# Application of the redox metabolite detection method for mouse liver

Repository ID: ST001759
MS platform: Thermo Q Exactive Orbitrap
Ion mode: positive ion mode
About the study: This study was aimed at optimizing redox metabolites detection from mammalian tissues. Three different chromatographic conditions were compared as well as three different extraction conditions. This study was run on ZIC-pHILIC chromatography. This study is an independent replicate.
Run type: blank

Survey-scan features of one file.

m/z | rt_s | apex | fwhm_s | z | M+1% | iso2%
98.984 | 874 | 6.8e4 | 20 | - | - | -
139.050 | 875 | 7.8e4 | 11 | - | - | -
351.937 | 891 | 4.0e4 | 147 | - | - | -
139.018 | 892 | 1.8e5 | 20 | - | - | -
126.091 | 892 | 3.3e4 | 87 | - | - | -
135.102 | 894 | 6.5e5 | 41 | - | - | -
532.384 | 894 | 4.2e4 | 111 | - | - | -
175.119 | 901 | 4.0e4 | 107 | - | - | -
139.050 | 903 | 8.9e4 | 42 | - | - | -
139.018 | 906 | 1.5e5 | 9 | - | - | -
98.984 | 907 | 7.2e4 | 33 | - | - | -
98.984 | 913 | 8.4e4 | 8 | - | - | -
244.932 | 924 | 4.0e4 | 318 | - | - | -
218.896 | 928 | 4.7e4 | 246 | - | - | -
165.087 | 928 | 3.6e4 | 163 | - | - | -
139.050 | 931 | 9.6e4 | 29 | - | - | -
135.102 | 933 | 6.6e5 | 29 | - | - | -
139.018 | 933 | 1.8e5 | 63 | - | - | -
74.097 | 937 | 2.1e6 | 21 | - | - | -
340.267 | 937 | 3.3e4 | 216 | - | - | -
135.102 | 942 | 6.4e5 | 6 | - | - | -
98.984 | 943 | 7.2e4 | 9 | - | - | -
202.934 | 946 | 3.2e4 | 303 | - | - | -
131.086 | 948 | 3.4e4 | 323 | - | - | -
139.050 | 951 | 7.0e4 | 23 | - | - | -
374.903 | 957 | 7.2e4 | 236 | - | - | -
98.984 | 960 | 7.1e4 | 15 | - | - | -
98.984 | 967 | 6.8e4 | 9 | - | - | -
175.133 | 975 | 3.5e4 | 155 | - | - | -
128.954 | 978 | 2.3e6 | 103 | - | - | -
171.149 | 978 | 1.3e6 | 154 | - | - | -
139.018 | 978 | 1.2e5 | 11 | - | - | -
98.984 | 983 | 8.1e4 | 9 | - | - | -
74.097 | 990 | 1.9e6 | 80 | - | - | -
139.050 | 990 | 7.2e4 | 23 | - | - | -
358.880 | 990 | 3.2e4 | 86 | - | - | -
128.954 | 992 | 2.6e6 | 12 | - | - | -
242.914 | 992 | 9.5e4 | 339 | - | - | -
139.018 | 995 | 1.4e5 | 57 | - | - | -
128.954 | 999 | 2.8e6 | 8 | - | - | -
